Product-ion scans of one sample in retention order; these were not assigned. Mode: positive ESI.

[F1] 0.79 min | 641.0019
# INTENSE, > 50 %
641.006
# MODERATE, 10–50 %
227.992; 233.154; 244.972; 298.880; 329.875; 437.988; 440.814; 461.012; 461.395; 533.920; 559.070; 602.018; 638.341

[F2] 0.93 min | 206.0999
# INTENSE, > 50 %
188.071
# MODERATE, 10–50 %
146.060; 189.073
# FAINT, ≤ 10 %
118.067; 132.082; 142.063; 143.073; 144.083; 159.092; 170.057

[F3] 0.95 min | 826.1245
# INTENSE, > 50 %
622.029
# MODERATE, 10–50 %
188.069; 203.051; 205.096; 457.057; 623.024
# FAINT, ≤ 10 %
206.103; 316.877; 351.888; 391.980; 506.054; 560.004; 667.452; 776.765

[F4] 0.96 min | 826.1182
# INTENSE, > 50 %
622.028
# MODERATE, 10–50 %
188.073; 205.096
# FAINT, ≤ 10 %
146.062; 183.002; 189.078; 206.105; 394.668; 475.927; 621.923; 623.038; 623.070; 644.014; 705.982

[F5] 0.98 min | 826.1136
# INTENSE, > 50 %
622.028
# MODERATE, 10–50 %
188.069; 205.095; 206.098; 623.035
# FAINT, ≤ 10 %
133.061; 164.997; 189.971; 203.052; 306.963; 394.987; 446.043; 555.013; 621.834

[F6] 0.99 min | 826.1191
# INTENSE, > 50 %
622.031
# MODERATE, 10–50 %
146.062; 188.069; 189.073; 203.053; 205.095; 329.952; 378.969; 477.992; 480.000; 502.935; 540.009; 623.028; 688.508

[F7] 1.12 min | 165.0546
# INTENSE, > 50 %
137.063; 165.055
# MODERATE, 10–50 %
84.959; 120.080; 149.040
# FAINT, ≤ 10 %
102.965; 123.051; 145.019; 151.041; 154.173; 162.058; 163.032

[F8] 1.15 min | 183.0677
# INTENSE, > 50 %
165.055
# MODERATE, 10–50 %
123.044; 137.060; 141.956; 159.969; 166.057
# FAINT, ≤ 10 %
85.964; 97.969; 113.962; 123.027; 138.067; 160.975; 165.022; 183.065

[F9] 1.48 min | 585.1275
# INTENSE, > 50 %
257.036; 403.067
# MODERATE, 10–50 %
202.997; 221.014; 239.026; 275.044; 321.044; 348.003; 404.070; 421.078
# FAINT, ≤ 10 %
238.157; 304.152; 405.087; 422.072

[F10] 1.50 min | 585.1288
# INTENSE, > 50 %
257.031; 403.066; 421.079
# MODERATE, 10–50 %
212.022; 221.015; 239.022; 275.044; 321.047; 401.055; 404.080; 422.084; 445.099
# FAINT, ≤ 10 %
230.979; 239.215

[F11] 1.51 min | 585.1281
# INTENSE, > 50 %
257.035; 403.070; 421.078
# MODERATE, 10–50 %
221.008; 239.024; 240.020; 258.034; 275.046; 402.076; 404.077; 422.083
# FAINT, ≤ 10 %
185.060; 235.989; 350.097

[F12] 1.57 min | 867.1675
# INTENSE, > 50 %
453.061; 471.072
# MODERATE, 10–50 %
264.015; 282.030; 454.063; 472.073; 660.112; 661.116
# FAINT, ≤ 10 %
162.053; 246.009; 256.051; 283.034; 300.037; 662.105

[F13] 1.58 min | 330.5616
# INTENSE, > 50 %
162.055; 282.027
# MODERATE, 10–50 %
134.059; 190.049; 208.058; 236.029; 238.036; 254.032; 256.052; 264.019; 283.028; 300.035
# FAINT, ≤ 10 %
163.058; 210.045

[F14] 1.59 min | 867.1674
# INTENSE, > 50 %
453.062
# MODERATE, 10–50 %
246.005; 264.018; 282.028; 300.039; 454.064; 471.071; 660.118; 661.122
# FAINT, ≤ 10 %
202.016; 208.062; 283.034; 455.063; 472.074

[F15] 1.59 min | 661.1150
# INTENSE, > 50 %
282.028; 453.061; 471.072
# MODERATE, 10–50 %
162.054; 208.060; 246.007; 264.015; 273.023; 300.038; 454.065; 472.079
# FAINT, ≤ 10 %
238.034; 252.024; 455.071

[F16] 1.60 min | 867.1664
# INTENSE, > 50 %
453.060
# MODERATE, 10–50 %
264.018; 282.028; 454.061; 471.073; 660.114; 661.115
# FAINT, ≤ 10 %
246.007; 256.046; 265.021; 283.029; 300.039; 455.065; 472.073

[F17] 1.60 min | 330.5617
# INTENSE, > 50 %
162.055; 282.029
# MODERATE, 10–50 %
149.058; 163.056; 190.051; 208.062; 220.029; 254.035; 256.048; 300.038
# FAINT, ≤ 10 %
209.063; 210.044; 236.026; 283.031

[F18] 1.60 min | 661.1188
# INTENSE, > 50 %
282.029; 453.061
# MODERATE, 10–50 %
162.055; 208.060; 264.016; 273.025; 300.040; 454.065; 471.069
# FAINT, ≤ 10 %
190.053; 238.038; 252.023; 256.048; 283.034

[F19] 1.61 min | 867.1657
# INTENSE, > 50 %
453.060; 660.114
# MODERATE, 10–50 %
264.017; 282.028; 454.064; 471.072; 472.072; 661.120
# FAINT, ≤ 10 %
238.040; 283.030; 300.038; 455.063; 556.589; 662.113

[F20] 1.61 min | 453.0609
# INTENSE, > 50 %
282.028
# MODERATE, 10–50 %
162.055; 202.014; 210.042; 238.035; 246.016; 256.052; 264.016; 300.039; 453.060
# FAINT, ≤ 10 %
208.065; 231.040; 245.999; 283.033

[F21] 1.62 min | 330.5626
# INTENSE, > 50 %
162.055; 282.028
# MODERATE, 10–50 %
149.058; 190.050; 208.061; 210.047; 220.029; 238.038; 256.050; 300.040
# FAINT, ≤ 10 %
144.042; 163.057; 192.036; 264.018

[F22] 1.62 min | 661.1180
# INTENSE, > 50 %
282.028; 453.062
# MODERATE, 10–50 %
162.056; 208.062; 264.019; 454.066; 471.073; 472.075
# FAINT, ≤ 10 %
202.019; 220.025; 254.033; 283.031; 300.047; 455.066

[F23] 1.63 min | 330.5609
# INTENSE, > 50 %
162.055
# MODERATE, 10–50 %
190.051; 208.060; 210.044; 256.050; 264.017; 282.030; 300.038
# FAINT, ≤ 10 %
149.059; 191.052; 192.035; 220.032; 238.039; 283.033

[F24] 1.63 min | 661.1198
# INTENSE, > 50 %
453.060
# MODERATE, 10–50 %
264.019; 282.028; 454.063; 471.072
# FAINT, ≤ 10 %
162.056; 208.061; 238.038; 246.008; 273.026; 283.031; 300.045; 359.038; 472.069

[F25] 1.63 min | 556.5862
# INTENSE, > 50 %
208.064
# MODERATE, 10–50 %
162.057; 190.046; 192.033; 245.983; 256.048; 264.019; 273.020; 282.031; 348.024; 453.065; 509.016; 518.220
# FAINT, ≤ 10 %
529.019

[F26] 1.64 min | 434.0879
# INTENSE, > 50 %
230.043
# MODERATE, 10–50 %
162.054; 208.062
# FAINT, ≤ 10 %
231.045; 282.028

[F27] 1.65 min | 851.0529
# INTENSE, > 50 %
230.041
# MODERATE, 10–50 %
231.046; 437.083; 439.070; 644.009; 646.131
# FAINT, ≤ 10 %
161.046; 200.148; 248.055; 310.018; 365.091; 438.090; 457.123; 469.093

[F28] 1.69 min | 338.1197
# INTENSE, > 50 %
130.063
# MODERATE, 10–50 %
129.058; 141.105; 162.064; 187.116; 192.030; 220.033; 250.974; 256.047; 261.000; 279.006; 281.957; 282.033; 305.025

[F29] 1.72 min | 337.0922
# INTENSE, > 50 %
102.088; 130.064; 185.031; 205.022; 335.193
# MODERATE, 10–50 %
221.028; 228.058; 234.141; 236.949; 240.947; 245.998; 254.031; 284.057; 327.668

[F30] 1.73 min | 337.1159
# INTENSE, > 50 %
130.065
# MODERATE, 10–50 %
149.059; 205.039; 224.025; 248.175; 258.883; 268.011; 283.024; 296.032; 300.041; 314.954; 325.371; 328.883; 333.154

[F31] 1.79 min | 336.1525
# INTENSE, > 50 %
336.156
# MODERATE, 10–50 %
261.026; 289.020
# FAINT, ≤ 10 %
162.053; 176.941; 186.019; 192.064; 252.944; 264.017; 291.072; 298.057; 302.000; 307.091; 330.868

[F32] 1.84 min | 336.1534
# INTENSE, > 50 %
336.152
# MODERATE, 10–50 %
261.023
# FAINT, ≤ 10 %
208.018; 209.067; 234.118; 235.014; 271.280; 281.790; 284.028; 308.125; 312.051; 314.005; 320.111; 334.139

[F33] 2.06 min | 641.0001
# INTENSE, > 50 %
640.995
# MODERATE, 10–50 %
270.920; 308.381; 375.967; 393.975; 412.250; 425.048; 479.479; 486.328; 497.483; 501.134; 501.511; 600.966; 622.030

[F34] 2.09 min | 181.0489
# INTENSE, > 50 %
97.956; 98.026; 116.003; 125.016; 125.059; 133.034; 153.056; 156.023; 159.966; 160.042; 168.026; 176.977; 177.970; 178.120

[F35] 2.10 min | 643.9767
# INTENSE, > 50 %
641.000
# MODERATE, 10–50 %
315.989; 328.948; 367.890; 403.964; 431.059; 501.869; 512.118; 520.055; 521.994; 554.036; 602.019; 622.035; 641.502

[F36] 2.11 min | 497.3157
# INTENSE, > 50 %
497.313
# MODERATE, 10–50 %
380.831
# FAINT, ≤ 10 %
117.031; 147.018; 147.044; 210.996; 256.066; 296.147; 332.060; 355.080; 378.255; 379.212; 381.084; 392.104

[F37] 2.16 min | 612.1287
# INTENSE, > 50 %
266.033; 421.071
# MODERATE, 10–50 %
192.065; 204.031; 230.012; 248.023; 267.036; 284.045; 422.072; 439.081; 440.082
# FAINT, ≤ 10 %
202.019; 220.028; 238.042

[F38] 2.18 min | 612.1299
# INTENSE, > 50 %
266.033; 421.072
# MODERATE, 10–50 %
192.065; 248.023; 422.074; 439.081; 440.085
# FAINT, ≤ 10 %
146.061; 186.023; 202.019; 220.028; 230.012; 238.038; 240.053

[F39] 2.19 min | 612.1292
# INTENSE, > 50 %
421.071
# MODERATE, 10–50 %
192.062; 220.029; 248.025; 266.034; 422.076; 439.080
# FAINT, ≤ 10 %
202.022; 230.012; 240.060; 257.026; 267.041; 284.046; 440.080

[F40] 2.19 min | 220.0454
# INTENSE, > 50 %
146.058; 202.018
# MODERATE, 10–50 %
107.046; 128.048; 134.094; 140.997; 147.062; 149.098; 186.024; 197.080; 204.028; 208.049; 210.020; 211.042

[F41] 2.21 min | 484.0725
# INTENSE, > 50 %
214.047; 293.013
# MODERATE, 10–50 %
149.056; 266.026; 285.002; 294.018; 311.016
# FAINT, ≤ 10 %
147.043; 156.007; 219.079; 306.961; 386.032; 421.092; 457.997

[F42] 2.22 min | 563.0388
# INTENSE, > 50 %
293.013
# MODERATE, 10–50 %
294.013; 295.013; 311.025
# FAINT, ≤ 10 %
159.029; 194.948; 296.001; 326.986; 345.005; 413.489; 439.183; 473.472; 489.703; 550.003

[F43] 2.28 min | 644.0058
# INTENSE, > 50 %
644.011
# MODERATE, 10–50 %
641.011
# FAINT, ≤ 10 %
83.022; 145.034; 284.095; 345.348; 381.152; 499.121; 513.490; 521.649; 557.113; 596.167; 600.130; 641.228

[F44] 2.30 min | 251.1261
# INTENSE, > 50 %
251.128
# MODERATE, 10–50 %
233.113
# FAINT, ≤ 10 %
79.053; 107.050; 140.917; 166.039; 181.953; 195.030; 201.001; 206.117; 211.138; 229.002; 230.067; 232.114

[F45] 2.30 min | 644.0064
# INTENSE, > 50 %
644.012
# MODERATE, 10–50 %
641.006
# FAINT, ≤ 10 %
138.835; 146.036; 156.013; 163.040; 285.983; 361.004; 499.239; 542.477; 582.014; 601.977; 602.035; 602.981

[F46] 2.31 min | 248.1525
# INTENSE, > 50 %
225.090; 248.151
# MODERATE, 10–50 %
84.080; 119.051; 129.136; 147.043; 155.119; 226.092; 229.204
# FAINT, ≤ 10 %
112.110; 148.047; 156.123; 203.221; 212.179

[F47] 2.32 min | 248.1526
# INTENSE, > 50 %
225.091; 248.153
# MODERATE, 10–50 %
84.082; 147.045; 155.119; 226.097; 229.202
# FAINT, ≤ 10 %
112.110; 119.049; 120.058; 129.140; 207.079; 227.150; 230.205

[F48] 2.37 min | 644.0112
# INTENSE, > 50 %
644.015
# MODERATE, 10–50 %
641.005
# FAINT, ≤ 10 %
136.078; 142.056; 188.033; 414.115; 431.085; 495.302; 517.675; 545.545; 602.030; 622.028; 625.042; 626.988

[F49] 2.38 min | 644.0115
# INTENSE, > 50 %
644.013
# MODERATE, 10–50 %
163.041; 641.004
# FAINT, ≤ 10 %
121.017; 144.065; 271.024; 371.141; 481.590; 496.311; 544.923; 561.571; 602.037; 622.042; 642.020

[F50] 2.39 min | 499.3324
# INTENSE, > 50 %
496.300
# MODERATE, 10–50 %
467.271; 497.302; 499.330
# FAINT, ≤ 10 %
147.043; 155.118; 206.117; 225.088; 226.098; 422.216; 453.258; 468.273; 479.275

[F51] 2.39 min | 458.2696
# INTENSE, > 50 %
206.117
# MODERATE, 10–50 %
178.056; 190.999; 201.050; 203.105; 210.901; 220.136; 221.138; 222.113; 422.153; 439.192; 441.198; 441.239; 456.239

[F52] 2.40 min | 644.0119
# INTENSE, > 50 %
644.006
# MODERATE, 10–50 %
640.997
# FAINT, ≤ 10 %
163.037; 216.066; 286.930; 405.979; 419.079; 496.309; 508.898; 521.006; 546.989; 582.001; 602.015; 642.297

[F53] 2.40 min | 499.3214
# INTENSE, > 50 %
496.299; 497.304
# MODERATE, 10–50 %
226.095; 499.324
# FAINT, ≤ 10 %
100.075; 112.115; 147.042; 225.091; 275.177; 422.212; 453.254; 467.274; 479.275; 480.295

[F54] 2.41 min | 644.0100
# INTENSE, > 50 %
644.009
# MODERATE, 10–50 %
602.020
# FAINT, ≤ 10 %
107.969; 164.040; 258.071; 275.021; 291.142; 323.963; 426.898; 466.534; 498.029; 537.101; 641.037; 641.499

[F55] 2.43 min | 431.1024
# INTENSE, > 50 %
271.044; 431.107
# MODERATE, 10–50 %
245.067; 253.037; 254.044; 256.024; 272.054; 289.058
# FAINT, ≤ 10 %
175.033; 207.111; 235.031; 331.136; 357.972; 415.257

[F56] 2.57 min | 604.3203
# INTENSE, > 50 %
604.325
# MODERATE, 10–50 %
206.117; 520.287; 521.282; 550.295
# FAINT, ≤ 10 %
150.092; 180.102; 220.132; 234.129; 275.174; 277.191; 425.238; 442.272; 586.307

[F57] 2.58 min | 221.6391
# INTENSE, > 50 %
107.048
# MODERATE, 10–50 %
206.119
# FAINT, ≤ 10 %
106.986; 108.051; 121.065; 197.999; 207.118

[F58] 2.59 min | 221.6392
# INTENSE, > 50 %
107.048
# MODERATE, 10–50 %
206.116
# FAINT, ≤ 10 %
95.049; 108.053; 121.064; 149.058; 207.122

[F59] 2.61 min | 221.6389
# INTENSE, > 50 %
107.048
# MODERATE, 10–50 %
108.051; 206.118
# FAINT, ≤ 10 %
100.074; 120.985; 130.143; 176.127; 176.985; 179.997; 184.937; 196.954; 207.113; 211.051; 220.090

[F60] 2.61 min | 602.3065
# INTENSE, > 50 %
147.044; 602.306
# MODERATE, 10–50 %
180.102; 198.115; 206.116; 207.128; 275.177; 277.188; 278.193; 372.222; 402.244; 548.276; 549.276; 568.298

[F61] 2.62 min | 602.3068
# INTENSE, > 50 %
602.308
# MODERATE, 10–50 %
147.049; 206.118; 548.271
# FAINT, ≤ 10 %
198.113; 207.117; 234.135; 275.180; 277.189; 384.224; 402.241; 456.276; 519.266; 584.290

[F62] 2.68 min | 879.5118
# INTENSE, > 50 %
440.257
# MODERATE, 10–50 %
206.120; 294.218; 441.259
# FAINT, ≤ 10 %
147.047; 223.145; 277.194; 295.222; 423.231; 440.207; 442.270

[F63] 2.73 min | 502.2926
# INTENSE, > 50 %
236.129; 502.294
# MODERATE, 10–50 %
137.062; 307.201; 324.226
# FAINT, ≤ 10 %
123.047; 162.054; 235.142; 237.133; 250.145; 258.886; 306.220; 388.048; 500.170

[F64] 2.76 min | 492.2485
# INTENSE, > 50 %
492.250
# MODERATE, 10–50 %
138.083; 241.103; 407.117
# FAINT, ≤ 10 %
130.059; 135.078; 188.146; 226.119; 227.095; 264.021; 399.103; 410.071; 464.255; 490.210

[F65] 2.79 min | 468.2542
# INTENSE, > 50 %
177.054
# MODERATE, 10–50 %
145.031; 147.050; 204.098; 206.120; 219.038; 234.113; 277.185; 292.197; 294.222; 303.048; 324.220; 450.672; 453.233

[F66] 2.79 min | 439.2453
# INTENSE, > 50 %
147.044; 204.103; 292.203
# MODERATE, 10–50 %
119.048; 148.047; 275.177; 439.239
# FAINT, ≤ 10 %
158.926; 205.106; 221.132; 275.112; 293.203; 294.214; 422.230

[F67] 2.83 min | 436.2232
# INTENSE, > 50 %
436.226
# MODERATE, 10–50 %
145.031; 146.035; 147.044; 218.119; 221.005; 291.067; 292.199; 348.130; 419.213; 420.207; 434.228
# FAINT, ≤ 10 %
204.104; 263.078

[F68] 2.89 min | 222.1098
# INTENSE, > 50 %
120.079; 166.085
# MODERATE, 10–50 %
176.105; 222.113
# FAINT, ≤ 10 %
119.054; 121.080; 131.089; 140.964; 145.023; 167.090; 204.057; 215.023; 216.966

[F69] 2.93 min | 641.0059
# INTENSE, > 50 %
205.065; 214.989; 373.079; 376.110; 602.018; 622.046; 641.014
# MODERATE, 10–50 %
207.119; 226.987; 323.067; 337.109; 352.089; 575.180; 626.235

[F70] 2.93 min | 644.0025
# INTENSE, > 50 %
644.011
# MODERATE, 10–50 %
641.010
# FAINT, ≤ 10 %
223.008; 233.084; 245.939; 306.808; 394.052; 439.185; 452.986; 500.496; 546.617; 576.109; 576.450; 602.022

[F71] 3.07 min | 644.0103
# INTENSE, > 50 %
644.007
# MODERATE, 10–50 %
641.006
# FAINT, ≤ 10 %
97.029; 209.082; 215.156; 250.148; 285.044; 296.100; 335.189; 391.448; 418.400; 458.012; 602.031; 622.033

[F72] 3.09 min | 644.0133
# INTENSE, > 50 %
644.009
# MODERATE, 10–50 %
640.995
# FAINT, ≤ 10 %
142.957; 159.032; 281.978; 311.074; 353.136; 356.928; 391.986; 408.105; 417.479; 602.014; 641.478; 641.521

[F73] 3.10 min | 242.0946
# INTENSE, > 50 %
242.094
# MODERATE, 10–50 %
137.060; 179.003; 197.012; 215.021; 229.088
# FAINT, ≤ 10 %
100.078; 139.059; 155.047; 169.020; 171.073; 172.949; 183.074; 214.073

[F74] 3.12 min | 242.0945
# INTENSE, > 50 %
242.093
# MODERATE, 10–50 %
137.059; 197.013; 215.022; 229.088
# FAINT, ≤ 10 %
122.036; 138.062; 160.993; 178.974; 179.001; 181.090; 201.999; 211.083; 231.123

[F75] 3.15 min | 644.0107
# INTENSE, > 50 %
644.018
# MODERATE, 10–50 %
380.959; 457.135; 469.846; 521.990; 602.032; 639.965
# FAINT, ≤ 10 %
135.047; 203.102; 265.085; 299.246; 323.020; 459.137; 641.000

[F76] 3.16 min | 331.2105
# INTENSE, > 50 %
331.209
# MODERATE, 10–50 %
329.190
# FAINT, ≤ 10 %
123.078; 149.060; 163.151; 179.144; 182.005; 224.917; 238.028; 286.060; 288.759; 307.099; 322.178; 329.144

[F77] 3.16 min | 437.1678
# INTENSE, > 50 %
437.172
# MODERATE, 10–50 %
147.044; 181.048; 192.090; 207.113; 314.162; 349.086; 366.095; 378.101; 379.105; 420.146; 421.147
# FAINT, ≤ 10 %
195.111; 350.076

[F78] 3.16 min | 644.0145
# INTENSE, > 50 %
644.015
# MODERATE, 10–50 %
517.064; 640.973; 641.013
# FAINT, ≤ 10 %
313.935; 327.081; 470.191; 485.918; 520.532; 522.361; 566.529; 584.009; 602.046; 604.015

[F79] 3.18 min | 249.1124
# INTENSE, > 50 %
249.115
# MODERATE, 10–50 %
131.085; 142.078; 159.081; 172.051; 175.008; 203.102; 220.832; 231.043; 233.080; 234.092
# FAINT, ≤ 10 %
132.924; 161.095; 227.070

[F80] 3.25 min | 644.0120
# INTENSE, > 50 %
644.010
# MODERATE, 10–50 %
180.108; 337.967; 357.117; 625.297; 641.009
# FAINT, ≤ 10 %
99.089; 311.055; 367.425; 400.036; 420.109; 512.525; 535.660; 610.360

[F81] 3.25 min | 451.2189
# INTENSE, > 50 %
451.222
# MODERATE, 10–50 %
147.046; 263.075; 308.071; 315.003; 344.092; 371.220; 395.936; 418.194; 426.134; 449.184
# FAINT, ≤ 10 %
110.978; 152.105; 429.982

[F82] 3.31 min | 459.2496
# INTENSE, > 50 %
281.185; 459.252
# MODERATE, 10–50 %
86.096; 103.120; 137.061; 138.062; 264.165
# FAINT, ≤ 10 %
282.189; 300.203; 318.123; 319.315; 358.117; 439.073; 441.236

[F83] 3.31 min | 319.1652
# INTENSE, > 50 %
166.086; 194.082; 301.158; 319.168
# MODERATE, 10–50 %
148.075; 167.092; 195.087; 273.163; 291.165; 302.111
# FAINT, ≤ 10 %
177.081; 188.072; 228.096; 302.160

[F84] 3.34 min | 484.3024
# INTENSE, > 50 %
484.303
# MODERATE, 10–50 %
156.078; 438.294; 481.240
# FAINT, ≤ 10 %
90.105; 181.047; 231.145; 302.106; 400.102; 420.288; 466.298; 482.125; 482.210; 482.268

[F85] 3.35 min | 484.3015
# INTENSE, > 50 %
484.304
# MODERATE, 10–50 %
482.272
# FAINT, ≤ 10 %
85.103; 110.070; 180.096; 217.069; 222.079; 293.211; 357.180; 358.180; 420.287; 424.261; 425.199; 438.295

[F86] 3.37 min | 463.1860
# INTENSE, > 50 %
463.183
# MODERATE, 10–50 %
150.053; 228.116; 233.162; 456.970
# FAINT, ≤ 10 %
86.092; 149.023; 203.036; 224.052; 259.026; 303.682; 334.095; 343.131; 423.198

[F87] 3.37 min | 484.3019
# INTENSE, > 50 %
484.301
# MODERATE, 10–50 %
466.289
# FAINT, ≤ 10 %
123.120; 181.061; 226.915; 315.049; 329.147; 336.118; 340.242; 358.189; 379.130; 438.299; 439.303; 454.410

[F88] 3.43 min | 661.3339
# INTENSE, > 50 %
194.130; 222.123; 661.338
# MODERATE, 10–50 %
83.046; 110.072; 119.072; 192.113; 195.127; 220.105; 223.127; 568.198; 650.509; 658.699; 659.319

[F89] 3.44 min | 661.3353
# INTENSE, > 50 %
194.129; 222.121; 661.333
# MODERATE, 10–50 %
110.069; 220.114; 222.075; 367.169; 380.089; 659.312
# FAINT, ≤ 10 %
406.270; 478.015; 550.921; 622.029; 650.011

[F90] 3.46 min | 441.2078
# INTENSE, > 50 %
177.053
# MODERATE, 10–50 %
145.029; 178.058; 265.155; 441.202
# FAINT, ≤ 10 %
86.099; 116.073; 149.059; 291.137; 324.111; 355.962; 390.054; 399.075; 439.133

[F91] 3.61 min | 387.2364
# INTENSE, > 50 %
157.101; 187.121; 353.253; 371.260; 385.302
# MODERATE, 10–50 %
93.069; 111.077; 143.087; 199.152; 205.176; 219.962; 271.168; 371.029; 385.130

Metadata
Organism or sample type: Homo sapiens
MS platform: impact
Clinical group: healthy
Time: day 6
Material: feces
Extract: ethanol-water (9:1)
Method: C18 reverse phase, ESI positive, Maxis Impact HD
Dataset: Malawi Legume Study
Accession: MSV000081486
